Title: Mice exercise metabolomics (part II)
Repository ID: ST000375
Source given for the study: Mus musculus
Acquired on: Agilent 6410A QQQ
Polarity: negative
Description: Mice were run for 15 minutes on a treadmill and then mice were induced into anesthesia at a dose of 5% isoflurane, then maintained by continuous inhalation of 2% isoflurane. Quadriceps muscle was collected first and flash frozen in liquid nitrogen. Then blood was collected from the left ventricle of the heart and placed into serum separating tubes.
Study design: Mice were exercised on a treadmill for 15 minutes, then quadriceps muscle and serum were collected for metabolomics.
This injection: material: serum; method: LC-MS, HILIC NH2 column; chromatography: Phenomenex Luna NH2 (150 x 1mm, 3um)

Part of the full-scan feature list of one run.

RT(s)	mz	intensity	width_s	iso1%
1316	255.824	1.1e3	15	-
1316	208.073	6.7e2	8	-
1316	339.035	6.7e2	18	-
1317	289.913	1.1e3	27	-
1318	310.904	2.0e3	16	-
1318	314.907	2.0e3	15	-
1318	274.883	1.2e3	14	-
1318	157.125	1.1e3	16	-
1319	283.267	1.7e3	15	-
1319	214.919	1.6e3	9	-
1319	199.808	9.6e2	36	-
1319	257.820	9.4e2	16	-
1319	290.910	9.3e2	23	-
1319	164.838	6.7e2	47	-
1320	191.024	1.5e3	6	-
1320	338.902	1.5e3	12	-
1321	156.949	1.1e3	21	-
1322	285.105	1.0e3	17	-
1322	372.976	8.7e2	14	-
1322	256.241	7.5e2	7	-
1323	230.921	9.1e2	21	-
1324	198.960	1.1e3	33	-
1324	370.876	9.5e2	15	-
1325	398.865	1.0e3	32	-
1325	115.078	9.0e2	49	-
1325	268.905	7.0e2	23	-
1326	212.933	7.1e2	12	-
1327	186.976	7.5e2	23	-
1328	209.936	1.8e3	78	-
1328	176.048	1.4e3	28	-
1328	156.952	9.2e2	11	-
1328	578.821	7.5e2	24	-
1328	211.937	6.9e2	10	-
1329	968.007	8.0e2	13	-
1330	477.265	7.4e2	38	-
1331	274.883	1.0e3	9	-
1331	293.893	8.1e2	49	-
1332	503.278	1.1e3	43	-
1332	268.905	7.5e2	9	-
1332	461.274	7.1e2	18	-
1333	171.143	8.5e2	11	-
1334	249.041	1.3e3	22	-
1334	370.871	1.2e3	63	-
1334	134.898	8.5e2	13	-
1335	337.901	2.0e3	49	-
1335	156.946	7.6e2	7	-
1335	221.845	6.9e2	29	-
1336	380.905	8.4e2	15	-
1336	211.932	7.7e2	11	-
1336	433.295	7.0e2	23	-
1337	259.924	1.5e3	28	-
1337	261.059	1.2e3	43	-
1337	395.872	1.1e3	37	-
1338	259.922	1.2e3	10	-
1338	331.920	9.5e2	24	-
1339	274.887	1.1e3	16	-
1339	260.923	1.0e3	26	-
1339	177.044	6.8e2	9	-
1340	257.820	1.2e3	22	-
1340	143.110	8.8e2	42	-
1341	283.268	1.6e3	22	-
1341	299.823	1.1e3	29	-
1341	365.889	7.5e2	13	-
1342	255.824	1.0e3	19	-
1342	212.931	8.9e2	6	-
1342	134.896	7.1e2	15	-
1342	256.237	7.0e2	29	-
1343	489.282	7.1e2	17	-
1344	398.866	8.9e2	33	-
1344	219.845	8.1e2	13	-
1345	157.124	1.2e3	19	-
1345	156.946	9.6e2	8	-
1345	289.910	9.5e2	19	-
1346	311.916	1.6e3	14	-
1347	195.815	1.6e3	60	-
1347	248.049	7.0e2	20	-
1348	116.965	1.1e3	30	-
1348	356.996	6.7e2	21	-
1349	272.884	1.8e3	22	27
1349	257.823	1.2e3	24	-
1349	194.910	1.0e3	7	-
1349	380.908	9.9e2	41	26
1350	160.845	1.6e3	31	-
1350	297.826	1.5e3	49	-
1350	329.926	9.3e2	37	-
1350	331.918	9.1e2	5	-
1350	211.936	8.6e2	28	-
1350	476.843	7.4e2	62	-
1350	806.990	7.1e2	47	-
1351	214.918	1.7e3	29	-
1351	219.847	9.0e2	6	-
1351	294.893	7.5e2	8	-
1352	395.868	9.0e2	22	-
1352	475.844	8.7e2	46	-
1352	489.278	6.7e2	7	-
1353	272.888	1.9e3	10	-
1353	196.905	1.4e3	22	-
1353	283.266	1.3e3	10	-
1353	155.950	1.2e3	57	-
1353	261.062	1.0e3	8	-
1353	477.260	7.2e2	6	-
1353	412.825	6.7e2	20	-
1354	285.105	9.8e2	11	-
1354	318.888	9.4e2	40	-
1355	441.873	7.9e2	60	-
1356	503.279	9.1e2	44	-
1357	338.904	1.5e3	6	-
1357	412.831	7.8e2	14	-
1358	442.021	2.1e3	11	-
1358	285.099	1.3e3	11	-
1360	253.022	7.2e2	14	-
1360	581.950	6.8e2	8	-
1361	230.920	9.2e2	8	-
1362	283.267	1.5e3	12	-
1362	196.907	1.4e3	25	-
1362	397.867	1.2e3	60	-
1362	194.911	1.1e3	12	-
1363	156.950	1.2e3	38	-
1363	289.911	1.0e3	12	-
1363	290.905	9.0e2	7	-
1363	500.841	8.1e2	72	-
1363	325.021	7.1e2	22	-
1364	311.911	1.6e3	61	-
1365	293.893	7.9e2	9	-
1366	372.975	9.8e2	36	-
1366	134.898	7.8e2	14	-
1367	331.920	1.2e3	55	-
1367	152.941	7.5e2	31	-
1368	380.909	9.5e2	11	-
1369	174.958	2.0e3	59	-
1369	311.915	1.6e3	9	-
1369	294.891	7.0e2	13	-
1370	197.811	2.1e3	28	-
1371	272.888	1.9e3	22	-
1371	318.888	9.9e2	13	-
1371	193.058	7.0e2	17	-
1372	487.285	1.1e3	64	-
1372	442.868	9.9e2	30	-
1373	257.929	2.1e3	24	-
1373	299.822	9.8e2	29	-
1373	115.078	8.9e2	26	-
1373	116.963	8.7e2	30	-
1373	293.892	8.7e2	12	-
1373	221.845	6.9e2	13	-
1374	157.126	1.4e3	68	-
1375	249.040	1.4e3	64	-
1375	176.048	1.3e3	19	-
1376	299.826	1.0e3	9	-
1376	194.938	8.3e2	21	-
1376	171.142	7.1e2	21	-
1377	289.913	1.0e3	17	-
1377	329.925	1.0e3	47	-
1377	285.103	8.5e2	5	-
1377	219.849	7.5e2	16	-
1378	257.926	2.2e3	12	-
1378	439.874	1.0e3	9	-
1378	59.017	7.9e2	65	-
1378	209.067	7.4e2	45	-
1379	395.870	1.4e3	75	-
1379	441.873	8.0e2	29	-
1379	517.855	6.8e2	35	-
1380	191.023	1.4e3	19	-
1382	477.267	7.7e2	62	-
1384	198.957	1.4e3	30	-
1385	160.847	1.4e3	9	-
1385	372.979	7.8e2	6	-
1386	272.890	1.6e3	5	-
1386	196.910	1.4e3	11	-
1386	212.931	7.7e2	10	-
1386	294.895	7.2e2	7	-
1386	489.280	6.7e2	21	-
1387	332.917	1.7e3	67	-
1387	195.814	1.5e3	7	-
1387	191.025	1.2e3	5	-
1387	261.061	9.8e2	32	-
1387	285.107	8.9e2	9	-
1387	318.892	7.3e2	15	-
1388	311.913	2.0e3	61	-
1388	276.937	1.4e3	6	-
1388	274.886	1.1e3	13	-
1388	475.848	9.0e2	4	-
1389	260.926	1.5e3	5	-
1389	473.847	6.6e2	51	-
1390	214.917	1.9e3	77	-
1390	283.270	1.3e3	16	-
1390	194.911	1.1e3	17	-
1390	268.906	7.1e2	45	-
1391	880.023	8.7e2	99	-
1392	297.823	1.3e3	24	-
1392	476.837	6.9e2	6	-
1393	276.933	1.2e3	14	-
1393	274.882	1.2e3	6	-
1393	352.855	8.5e2	7	-
1393	290.910	8.1e2	11	-
1394	259.924	1.9e3	62	-
1394	257.820	9.3e2	12	-
1394	299.819	8.1e2	7	-
1395	518.852	1.2e3	110	-
1395	219.846	7.2e2	7	-
1396	191.026	1.1e3	17	-
1397	578.815	9.1e2	10	-
1398	260.920	1.3e3	9	-
1398	156.948	1.3e3	32	-
1398	414.878	1.2e3	112	29
1400	272.885	1.8e3	38	-
1400	297.827	1.4e3	16	-
1400	160.844	1.3e3	28	-
1400	115.078	8.6e2	15	-
1400	325.022	8.2e2	52	-
1401	366.890	1.6e3	57	-
1401	194.908	1.0e3	9	-
1402	442.873	1.2e3	36	-
1402	211.935	6.8e2	12	-
1403	274.885	1.1e3	6	-
1403	261.058	1.0e3	20	-
1403	256.240	6.8e2	38	-
1404	475.843	1.0e3	73	-
1404	290.910	8.2e2	6	-
1405	156.953	1.1e3	8	-
1405	475.850	8.3e2	14	-
1405	503.281	7.4e2	15	-
1405	209.072	6.7e2	10	-
1406	283.264	1.3e3	10	-
1406	439.879	1.2e3	69	-
1406	209.067	7.7e2	13	-
1406	350.862	7.6e2	83	-
1407	287.918	2.3e3	10	-
1407	174.961	2.0e3	10	-
1407	314.912	1.9e3	10	-
1407	214.922	1.6e3	10	-
1408	249.042	1.4e3	10	-
1408	293.896	9.4e2	44	-
1408	299.823	9.0e2	28	-
1408	186.975	8.2e2	55	-
1408	193.056	8.0e2	30	-
1408	199.806	7.0e2	25	-
1409	196.907	1.4e3	21	-
1409	442.870	1.0e3	23	-
1409	441.875	9.0e2	30	-
1411	335.905	2.1e3	34	-
1411	255.825	1.2e3	19	-
1412	260.923	1.4e3	16	-
1412	276.934	1.3e3	6	-
1413	337.899	2.2e3	38	-
1413	290.910	8.2e2	22	-
1414	370.872	1.2e3	58	-
1414	473.847	7.2e2	18	-
1415	176.047	1.7e3	38	-
1415	289.912	1.2e3	39	-
1415	248.973	1.2e3	9	-
1415	412.827	8.9e2	59	-
1415	578.814	8.3e2	9	-
1416	173.960	1.9e3	4	-
1416	156.948	1.1e3	20	-
1416	143.109	8.5e2	8	-
1417	500.839	7.6e2	56	-
1418	397.867	1.4e3	61	-
1418	116.969	9.5e2	8	-
1418	209.070	6.8e2	25	-
1420	195.815	1.3e3	29	-
1420	285.099	8.9e2	36	-
1422	283.268	1.7e3	29	-
1422	198.958	1.2e3	40	-
1422	261.061	1.1e3	20	-
1422	503.279	9.2e2	28	-
1422	211.935	7.0e2	18	-
1423	257.825	9.0e2	14	-
1424	260.923	1.2e3	11	-
1424	503.283	8.3e2	9	-
1424	221.850	7.2e2	7	-
1425	197.811	1.8e3	39	-
1425	259.923	1.5e3	14	-
1425	155.949	1.4e3	36	-
1425	276.933	1.2e3	13	-
1426	287.915	2.1e3	75	-
1426	329.926	1.2e3	28	-
1426	705.993	7.3e2	115	-
1426	193.055	6.7e2	7	-
1427	230.922	7.6e2	19	-
1428	160.846	1.2e3	6	-
1429	255.828	9.3e2	26	-
1429	186.977	8.0e2	7	-
1431	248.980	9.4e2	7	-
1431	299.826	9.0e2	6	-
1431	219.852	7.8e2	22	-
1432	195.818	1.5e3	24	-
1433	535.811	8.5e2	52	-
1433	339.031	7.2e2	5	-
1434	314.911	2.2e3	19	-
1434	214.916	1.8e3	9	-
1434	440.873	1.8e3	7	-
1434	313.911	1.6e3	126	-
1434	982.997	1.4e3	209	-
1434	289.917	1.3e3	24	-
1434	162.841	1.2e3	25	-
1434	473.844	6.9e2	7	-
1435	274.885	1.2e3	41	-
1435	199.809	8.2e2	15	-
1436	198.959	1.5e3	5	-
1436	290.907	1.1e3	27	-
1436	299.822	1.0e3	25	-
1436	997.014	8.0e2	256	-
1436	115.079	6.9e2	7	-
1437	155.950	1.7e3	13	-
1437	366.891	1.4e3	30	-
1437	162.845	1.2e3	11	-
1438	272.887	1.7e3	30	-
1438	311.918	1.6e3	13	-
1438	160.848	1.3e3	7	-
1438	283.271	1.2e3	10	-
1438	143.112	8.8e2	5	-
1439	338.898	1.6e3	9	-
1439	219.847	8.5e2	7	-
1440	195.813	1.2e3	13	-
1440	414.880	1.2e3	18	-
1440	248.973	1.1e3	10	-
1440	476.843	9.7e2	71	-
1441	456.835	1.0e3	123	-
1441	1040.033	8.2e2	14	-
1442	283.266	1.5e3	25	-
1442	157.126	1.3e3	17	-
1442	143.111	9.8e2	18	-
1443	174.958	2.2e3	25	-
1443	156.951	1.0e3	17	-
1443	318.891	9.8e2	36	-
1443	115.082	7.8e2	24	-
1443	552.820	7.2e2	38	-
1445	255.823	1.1e3	19	-
1445	285.101	9.2e2	10	-
1445	208.073	8.6e2	14	-
1445	194.909	8.3e2	7	-
1446	276.935	1.5e3	18	-
1446	186.978	9.4e2	16	-
1446	433.295	7.2e2	18	-
1447	332.919	1.8e3	18	-
1447	214.921	1.8e3	22	-
1447	397.870	1.4e3	29	-
1447	152.943	7.0e2	64	-
1448	259.924	2.0e3	17	-
1448	155.953	1.5e3	11	-
1448	414.875	1.3e3	9	-
1448	395.868	1.3e3	17	-
1448	380.909	1.1e3	48	-
1449	503.278	7.6e2	23	-
1450	329.925	1.0e3	18	-
1451	338.896	1.5e3	8	-
1451	196.905	1.4e3	8	-
1451	397.865	1.4e3	25	-
1451	398.866	1.2e3	98	-
1451	256.237	6.7e2	7	-
1453	209.935	1.6e3	6	-
1453	156.947	1.2e3	8	-
1453	456.832	1.1e3	34	-
1453	199.806	8.1e2	6	-
1453	211.934	7.7e2	6	-
1453	350.861	6.8e2	20	-
1453	294.892	6.8e2	21	-
1454	191.021	1.0e3	8	-
1454	212.932	6.7e2	11	-
1454	177.038	6.6e2	7	-
1455	331.923	1.2e3	67	-
1455	155.948	1.2e3	6	-
1455	116.964	9.1e2	8	-
1456	313.908	1.2e3	7	-
1456	325.019	6.9e2	8	-
1457	253.021	7.6e2	13	-
1458	198.958	1.3e3	23	-
1459	365.893	8.5e2	103	-
1460	397.873	1.3e3	6	-
1460	162.844	1.1e3	26	-
1461	115.077	9.1e2	13	-
1461	230.920	8.3e2	17	-
1462	214.919	1.6e3	12	-
1462	412.830	8.4e2	16	-
1462	316.893	7.0e2	6	-
1463	366.891	1.5e3	67	-
1463	160.846	1.3e3	36	-
1463	517.855	7.7e2	14	-
1464	283.269	1.6e3	22	-
1464	256.243	7.3e2	9	-
1465	259.925	2.0e3	32	-
1465	248.977	1.2e3	54	-
1465	594.779	6.6e2	28	-
1466	276.938	1.2e3	26	-
1466	299.825	9.5e2	33	-
1466	293.895	9.4e2	33	-
1466	191.023	8.9e2	11	-
1466	115.081	7.8e2	10	-
1466	477.266	6.8e2	7	-
1467	311.913	1.9e3	44	-
1467	534.811	1.4e3	178	-
1467	260.923	1.4e3	9	-
1467	475.841	1.0e3	12	-
1467	880.023	9.3e2	73	-
1468	518.852	1.5e3	185	-
1469	174.959	2.1e3	31	-
1469	338.900	1.9e3	44	-
1469	352.863	1.1e3	17	-
1469	208.073	7.6e2	9	-
1469	219.852	7.2e2	18	-
